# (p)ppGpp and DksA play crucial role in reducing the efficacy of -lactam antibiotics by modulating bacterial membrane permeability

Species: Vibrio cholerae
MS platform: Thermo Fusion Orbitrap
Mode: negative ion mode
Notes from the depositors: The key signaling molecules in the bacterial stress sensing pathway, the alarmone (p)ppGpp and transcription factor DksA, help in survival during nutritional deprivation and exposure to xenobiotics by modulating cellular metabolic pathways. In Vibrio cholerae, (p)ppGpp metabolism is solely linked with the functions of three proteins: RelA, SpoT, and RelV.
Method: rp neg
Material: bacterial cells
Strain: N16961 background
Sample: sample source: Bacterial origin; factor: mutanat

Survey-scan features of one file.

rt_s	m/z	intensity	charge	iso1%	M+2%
3	264.8741	2.8e4	-	-	-
3	205.9233	2.5e4	-	-	-
8	90.9955	1.1e4	-	-	-
8	215.8804	1.1e4	-	-	-
8	124.8910	3.9e3	-	-	-
10	464.8024	3.6e3	-	-	-
10	342.8772	3.5e3	-	-	-
10	114.0195	3.5e3	-	-	-
12	186.9340	7.0e3	-	-	-
12	456.8617	4.5e3	-	-	-
12	137.0355	4.1e3	-	-	-
12	100.0038	4.0e3	-	-	-
12	542.8219	3.8e3	-	-	-
12	439.8364	3.4e3	-	-	-
14	91.0144	1.7e4	-	-	-
14	382.5507	5.7e3	-	-	-
14	608.8089	4.5e3	-	-	-
14	147.0298	4.5e3	-	-	-
14	424.8677	3.2e3	-	-	-
14	188.9451	3.1e3	-	-	-
16	557.8115	5.9e3	-	-	-
16	217.8776	3.5e3	-	-	-
17	462.8785	5.7e3	-	-	-
17	335.8808	3.4e3	-	-	-
17	325.9067	3.4e3	-	-	-
17	160.8438	3.3e3	-	-	-
19	123.9463	2.8e4	-	-	-
19	90.9935	1.6e4	-	-	-
19	126.8902	4.0e3	-	-	-
19	163.0399	3.4e3	-	-	-
21	162.8390	3.5e4	-	-	-
21	136.8630	3.5e4	-	-	-
21	136.8617	9.9e3	-	-	-
21	232.7639	8.4e3	-	-	-
21	323.8727	7.3e3	-	-	-
21	294.8308	5.5e3	-	-	-
21	193.0354	4.3e3	-	-	-
21	328.8307	3.4e3	-	-	-
21	161.8939	3.1e3	-	-	-
23	230.7664	6.7e3	-	-	-
23	138.8600	6.1e3	-	-	-
23	249.9424	4.0e3	-	-	-
23	250.8876	3.6e3	-	-	-
23	177.0403	3.4e3	-	-	-
23	617.2257	2.9e3	-	-	-
24	228.9047	1.6e4	-	-	-
24	213.8831	6.6e3	-	-	-
24	340.8598	5.5e3	-	-	-
24	289.8857	5.0e3	-	-	-
24	523.7742	4.6e3	-	-	-
24	171.1026	3.7e3	-	-	-
24	235.9606	2.9e3	-	-	-
24	169.0870	2.7e3	-	-	-
26	209.9191	2.8e4	-	-	-
26	228.9603	2.7e4	-	-	-
26	348.8594	2.7e4	-	-	-
26	260.9165	2.3e4	-	-	-
26	328.9038	2.1e4	-	-	-
26	163.9413	2.0e4	-	-	-
26	148.9389	1.8e4	-	-	-
26	216.8804	1.7e4	-	-	-
26	182.9193	1.6e4	-	-	-
26	353.8962	1.1e4	-	-	-
26	136.8943	1.0e4	-	-	-
26	256.8933	1.0e4	-	-	-
26	211.9145	9.8e3	-	-	-
26	311.8520	9.3e3	-	-	-
26	375.8781	9.2e3	-	-	-
26	162.8933	8.4e3	-	-	-
26	443.8310	8.4e3	-	-	-
26	377.8440	8.2e3	-	-	-
26	98.9557	6.1e3	-	-	-
26	162.9822	5.9e3	-	-	-
26	182.9547	5.6e3	-	-	-
26	76.0119	5.2e3	-	-	-
26	325.9013	4.9e3	-	-	-
26	342.8547	4.6e3	-	-	-
26	124.0402	4.6e3	-	-	-
26	269.9066	4.3e3	-	-	-
26	237.9078	4.1e3	-	-	-
26	149.9367	4.0e3	-	-	-
26	279.8568	3.9e3	-	-	-
26	117.9357	3.8e3	-	-	-
26	391.8871	3.7e3	-	-	-
28	148.9187	3.6e4	-	-	-
28	114.9339	3.3e4	-	-	-
28	257.9138	2.7e4	-	-	-
28	309.8565	2.3e4	-	-	-
28	205.9359	2.0e4	-	-	-
28	255.8222	1.7e4	-	-	-
28	99.9256	1.7e4	-	-	-
28	257.8193	1.5e4	-	-	-
28	221.9469	1.5e4	-	-	-
28	335.8911	1.3e4	-	-	-
28	257.8567	1.3e4	-	-	-
28	416.8468	1.2e4	-	-	-
28	143.9353	1.2e4	-	-	-
28	307.8907	1.0e4	-	-	-
28	101.9408	9.4e3	-	-	-
28	356.8307	8.1e3	-	-	-
